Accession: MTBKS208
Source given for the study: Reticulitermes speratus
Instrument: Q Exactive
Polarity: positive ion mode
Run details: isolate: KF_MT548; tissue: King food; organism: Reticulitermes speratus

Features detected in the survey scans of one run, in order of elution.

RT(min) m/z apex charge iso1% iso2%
42.48 614.811 2.2e4 - - -
42.48 229.180 2.2e4 - - -
42.48 401.262 2.2e4 - - -
42.51 470.845 5.5e4 - - -
42.51 513.843 3.5e4 - - -
42.54 458.162 2.4e4 - - -
42.56 304.282 4.0e4 - - -
42.56 452.833 2.5e4 - - -
42.59 304.198 7.6e4 - - -
42.59 360.833 3.2e4 - - -
42.59 480.834 2.2e4 - - -
42.62 309.203 1.1e5 - - -
42.67 304.292 4.1e4 - - -
42.67 400.819 3.7e4 - - -
42.67 287.243 2.4e4 - - -
42.67 527.774 2.1e4 - - -
42.69 443.813 4.1e4 - - -
42.69 375.825 3.1e4 - - -
42.69 291.232 2.3e4 - - -
42.73 277.910 4.1e4 - - -
42.73 287.271 2.4e4 - - -
42.73 279.232 2.3e4 - - -
42.73 697.227 2.1e4 - - -
42.77 328.885 2.7e4 - - -
42.81 344.228 2.2e4 - - -
42.83 521.773 1.0e5 - - -
42.83 378.978 9.5e4 - - -
42.83 546.763 6.4e4 - - -
42.83 560.738 6.0e4 - - -
42.83 463.866 4.7e4 - - -
42.83 304.312 4.1e4 - - -
42.83 276.144 2.6e4 - - -
42.83 538.143 2.1e4 - - -
42.83 335.845 2.1e4 - - -
42.87 268.854 3.2e4 - - -
42.87 698.256 2.7e4 - - -
42.90 304.298 5.8e4 - - -
42.90 283.263 2.2e4 - - -
42.93 304.198 5.6e4 - - -
42.93 416.793 2.4e4 - - -
42.96 259.915 4.9e4 - - -
43.00 304.307 5.7e4 - - -
43.04 494.810 8.7e4 - - -
43.04 578.771 4.4e4 - - -
43.04 399.347 2.4e4 - - -
43.04 295.152 2.2e4 - - -
43.07 361.872 2.5e4 - - -
43.07 397.814 2.2e4 - - -
43.07 304.323 2.2e4 - - -
43.07 245.138 2.1e4 - - -
43.10 287.200 2.3e4 - - -
43.10 500.754 2.1e4 - - -
43.10 285.243 2.1e4 - - -
43.13 378.020 2.1e4 - - -
43.16 244.924 2.3e4 - - -
43.16 452.834 2.2e4 - - -
43.18 304.287 3.3e4 - - -
43.18 447.117 2.2e4 - - -
43.18 394.353 2.1e4 - - -
43.22 304.192 7.8e4 - - -
43.22 512.782 2.1e4 - - -
43.26 479.853 3.4e4 - - -
43.26 307.837 2.6e4 - - -
43.26 224.100 2.3e4 - - -
43.26 595.762 2.1e4 - - -
43.29 305.216 4.1e4 - - -
43.29 492.750 3.8e4 - - -
43.29 468.305 2.1e4 - - -
43.33 281.100 2.8e4 - - -
43.36 550.875 9.9e4 - - -
43.36 553.859 9.6e4 - - -
43.36 451.814 8.8e4 - - -
43.36 577.836 8.4e4 - - -
43.36 472.840 6.4e4 - - -
43.36 528.904 6.0e4 - - -
43.36 570.908 4.9e4 - - -
43.36 533.753 4.2e4 - - -
43.36 601.740 4.1e4 - - -
43.36 509.848 4.0e4 - - -
43.36 509.874 3.3e4 - - -
43.36 532.899 3.2e4 - - -
43.36 652.411 2.8e4 - - -
43.36 466.851 2.4e4 - - -
43.36 271.190 2.2e4 - - -
43.42 279.232 2.2e4 - - -
43.44 304.312 3.2e4 - - -
43.44 377.846 2.6e4 - - -
43.44 373.121 2.2e4 - - -
43.48 484.781 2.6e4 - - -
43.48 232.191 2.2e4 - - -
43.51 445.833 2.5e4 - - -
43.51 289.237 2.2e4 - - -
43.53 332.915 2.3e4 - - -
43.53 480.834 2.3e4 - - -
43.53 288.180 2.2e4 - - -
43.53 293.862 2.2e4 - - -
43.53 594.745 2.1e4 - - -
43.56 427.839 4.4e4 - - -
43.56 416.793 2.5e4 - - -
43.56 478.178 2.1e4 - - -
43.56 511.830 2.1e4 - - -
43.59 304.191 6.8e4 - - -
43.59 546.823 4.8e4 - - -
43.59 446.007 2.7e4 - - -
43.59 388.856 2.1e4 - - -
43.65 384.845 2.7e4 - - -
43.65 365.866 2.6e4 - - -
43.68 426.467 4.1e4 - - -
43.68 500.755 2.4e4 - - -
43.68 248.113 2.1e4 - - -
43.71 463.879 2.3e4 - - -
43.74 387.136 3.1e4 - - -
43.76 304.304 9.4e4 1 17 -
43.76 304.297 6.0e4 - - -
43.83 451.814 1.1e5 - - -
43.83 553.859 1.1e5 - - -
43.83 494.750 1.1e5 - - -
43.83 581.830 9.7e4 - - -
43.83 427.814 9.6e4 - - -
43.83 633.958 9.5e4 - - -
43.83 550.875 8.9e4 - - -
43.83 615.912 8.9e4 - - -
43.83 528.904 8.3e4 - - -
43.83 537.747 7.5e4 - - -
43.83 532.898 5.6e4 - - -
43.83 562.737 5.5e4 - - -
43.83 478.776 5.0e4 - - -
43.83 595.809 3.9e4 - - -
43.83 304.287 3.6e4 - - -
43.83 287.171 2.9e4 - - -
43.83 517.779 2.6e4 - - -
43.83 689.200 2.4e4 - - -
43.83 254.881 2.2e4 - - -
43.89 250.868 3.0e4 - - -
44.03 304.200 3.8e4 - - -
44.03 300.202 2.2e4 - - -
44.03 527.774 2.1e4 - - -
44.05 287.200 2.8e4 - - -
44.07 360.311 2.1e4 - - -
44.11 304.293 3.9e4 - - -
44.14 304.272 1.1e5 - - -
44.14 287.243 2.1e4 - - -
44.16 384.347 2.7e4 - - -
44.20 746.563 2.2e4 - - -
44.20 373.121 2.1e4 - - -
44.20 288.919 2.1e4 - - -
44.24 264.844 7.3e4 - - -
44.24 287.208 4.8e4 - - -
44.26 287.186 3.2e4 - - -
44.29 495.826 3.2e4 - - -
44.29 468.305 2.3e4 - - -
44.33 305.269 3.3e4 - - -
44.33 268.854 2.2e4 - - -
44.33 404.830 2.1e4 - - -
44.35 304.303 8.7e4 - - -
44.35 379.013 5.6e4 - - -
44.35 287.166 2.5e4 - - -
44.35 287.273 2.4e4 - - -
44.39 630.785 2.5e4 - - -
44.39 299.185 2.2e4 - - -
44.43 304.313 6.0e4 - - -
44.45 304.189 9.8e4 - - -
44.45 304.292 3.8e4 - - -
44.45 304.288 3.3e4 - - -
44.48 310.913 6.7e4 - - -
44.52 432.280 2.3e4 - - -
44.57 468.807 3.2e4 - - -
44.57 512.782 2.4e4 - - -
44.60 494.234 2.6e4 - - -
44.63 267.196 2.1e4 - - -
44.68 384.845 2.6e4 - - -
44.68 328.885 2.3e4 - - -
44.71 304.193 7.9e4 - - -
44.74 658.510 2.5e4 - - -
44.74 317.114 2.3e4 - - -
44.74 332.832 2.2e4 - - -
44.80 268.854 2.4e4 - - -
44.82 379.013 3.6e4 - - -
44.82 304.282 3.5e4 - - -
44.82 374.326 2.8e4 - - -
44.82 272.186 2.2e4 - - -
44.86 633.958 8.3e4 - - -
44.86 304.277 6.0e4 - - -
44.86 378.978 3.6e4 - - -
44.86 392.994 3.0e4 - - -
44.95 304.302 6.5e4 - - -
44.95 453.206 2.4e4 - - -
44.95 267.159 2.4e4 - - -
44.98 630.785 2.6e4 - - -
45.00 304.313 6.5e4 - - -
45.00 315.180 2.2e4 - - -
45.03 276.871 6.7e4 - - -
45.03 335.221 2.4e4 - - -
45.03 349.850 2.4e4 - - -
45.03 463.879 2.2e4 - - -
45.10 880.719 7.4e4 1 77 -
45.13 291.863 6.5e4 - - -
45.13 287.277 2.1e4 - - -
45.13 446.007 2.1e4 - - -
45.17 304.199 7.1e4 - - -
